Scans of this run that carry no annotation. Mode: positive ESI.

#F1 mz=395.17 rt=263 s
          m/z    intensidad
       85.065           1.0
       98.097          49.6
       99.100           1.9
      162.055           2.2
      182.154           9.0
      188.070           1.6
      202.086           1.9
      235.130           1.5
      242.117           2.0
      252.101           3.9
      254.118           2.1
      268.058           4.3
      269.061           2.1
      294.148          24.4
      295.152          12.5
      311.117          26.5
      312.119           2.3
      312.159           3.5
      313.162           1.7
      316.131          24.8
      317.134          13.8
      334.141          37.7
      335.144          19.9
      336.148           1.7
      395.165         100.0

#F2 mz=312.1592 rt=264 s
          m/z    intensidad
       69.070           2.0
      107.086           2.9
      109.065           2.3
      121.101           8.6
      123.117           2.5
      133.101           2.3
      151.112           3.3
      162.055          47.4
      163.058           2.9
      174.055          26.3
      188.070          13.4
      200.071           2.7
      202.086          11.6
      212.070           3.3
      214.086           5.6
      242.118           3.5
      244.097           1.8
      252.102          31.1
      253.104           2.9
      254.117          10.0
      256.097           2.7
      266.117           2.8
      270.113           4.3
      284.164           3.2
      285.112           3.2
      294.149          56.0
      295.152           7.3
      312.159         100.0

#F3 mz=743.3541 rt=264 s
          m/z    intensidad
       63.987           4.4
      162.055           3.8
      252.102           3.5
      254.117           2.6
      294.148         100.0
      295.152          10.7
      312.159          52.5
      313.162           5.3
      372.180           7.6

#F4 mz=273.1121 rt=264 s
          m/z    intensidad
      169.101           5.4
      227.106          18.8
      228.110           2.3
      229.122           6.4
      255.101         100.0
      256.105          12.3
      257.080           2.1
      273.112          54.1

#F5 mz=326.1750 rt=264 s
          m/z    intensidad
       67.055           6.2
       69.070           3.3
       71.050           3.1
       81.070           3.0
      107.086           8.7
      109.101          48.6
      110.105           3.0
      121.101           8.9
      125.096           2.5
      133.101           2.6
      176.070           6.5
      188.070          55.6
      189.074           4.0
      200.070         100.0
      201.074           7.9
      202.086          19.2
      214.086           2.8
      226.086           2.7
      228.102           2.9
      239.106           7.3
      252.100           3.4
      256.133           3.1
      266.117          21.4
      267.099           6.4
      295.096           3.4
      299.128           3.5
      308.164          12.2
      326.175          10.1

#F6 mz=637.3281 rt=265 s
          m/z    intensidad
      121.101           5.4
      151.112           2.6
      162.055          37.3
      174.055           8.1
      176.070           6.2
      188.070           5.3
      202.086           5.0
      216.102           4.7
      228.103           2.3
      252.101           5.2
      256.133           2.8
      266.117           9.8
      268.133           4.6
      284.165           2.1
      294.148           8.1
      308.164         100.0
      309.168          12.7
      312.159          52.2
      313.163           6.4
      326.175          33.9
      327.178           4.9

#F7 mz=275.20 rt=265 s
          m/z    intensidad
       55.055          28.5
       57.071          23.1
       67.055          31.9
       69.070          21.3
       79.055          31.8
       81.070          32.8
       83.086          15.6
       85.065          20.4
       91.055          35.0
       93.070          33.7
       95.086          24.0
      105.070          59.5
      107.049          36.6
      107.086          31.7
      109.101          17.5
      119.086          52.8
      121.101          16.3
      131.085          24.2
      133.101          56.7
      145.101          25.6
      147.117          53.1
      149.096          40.9
      159.117          20.4
      161.132          20.6
      173.132          22.6
      256.105          35.1
      257.107          27.5
      275.200         100.0

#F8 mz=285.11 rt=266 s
          m/z    intensidad
       83.049           1.2
      197.096           1.0
      209.096           4.0
      210.104           3.2
      211.076           1.3
      211.111           1.6
      213.091           1.0
      214.098           1.3
      215.070           5.9
      223.113           1.5
      225.091           2.7
      226.099          24.9
      227.102           2.8
      229.122           7.6
      239.107          10.0
      240.110           1.6
      241.122          17.0
      242.094           7.1
      242.126           1.5
      243.100           1.4
      257.117          46.5
      258.120           5.4
      267.102           3.3
      270.089           2.1
      285.112         100.0

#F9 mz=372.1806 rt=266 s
          m/z    intensidad
      121.101           4.0
      162.055          18.2
      174.055           7.8
      188.071           8.4
      202.086           8.0
      214.087           4.3
      242.118           3.3
      252.102          24.6
      254.117           7.0
      270.112           3.2
      294.149         100.0
      295.152          13.8
      312.159          42.6
      313.162           6.2

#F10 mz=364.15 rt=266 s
          m/z    intensidad
      121.101           4.1
      176.071           7.2
      188.070          21.6
      189.074           5.3
      202.086           3.3
      214.086           2.5
      216.102           9.1
      217.105           3.0
      228.102           5.1
      238.044           2.5
      266.117          49.7
      267.121          19.5
      268.124           3.1
      308.164         100.0
      309.168          45.0
      310.171           8.8
      326.175           3.6
      345.144           4.5
      346.138          17.8
      347.141           3.0
      364.149          61.1

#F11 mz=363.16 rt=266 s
          m/z    intensidad
      121.101           4.0
      176.070           6.9
      188.070          20.5
      189.074           3.1
      202.086           4.1
      214.086           2.4
      216.102           8.3
      228.102           5.6
      236.047           2.4
      266.117          48.1
      267.121          11.5
      308.164         100.0
      309.168          30.2
      310.170           2.3
      326.175           3.7
      344.141          12.4
      345.144           5.1
      346.138           5.1
      363.155          17.7

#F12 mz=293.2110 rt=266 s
          m/z    intensidad
       55.055          53.1
       57.071          47.0
       67.055          57.6
       69.070          21.9
       79.055          51.6
       81.070          53.3
       83.086          31.1
       85.065          31.2
       91.055          32.2
       93.070          42.1
       95.049         100.0
       95.086          31.3
       97.101          30.6
      105.070          35.3
      107.049          62.1
      107.086          56.5
      109.101          31.5
      119.086          34.7
      121.101          28.4
      125.096          27.3
      131.085          23.2
      133.101          31.9
      137.096          90.5
      147.117          26.1
      149.096          83.1
      163.111          39.9
      191.143          22.1
      252.102          25.8

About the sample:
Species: Euphorbiaceae
Mass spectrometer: Q-Exactive Plus
Preparation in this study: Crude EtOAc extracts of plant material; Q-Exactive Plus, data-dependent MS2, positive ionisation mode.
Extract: ethyl acetate
Material: plant crude extract
Method: Q-Exactive Plus, ddMS2, positive mode
Setting: New Caledonia
Dataset: New Caledonian Euphorbiaceae part1
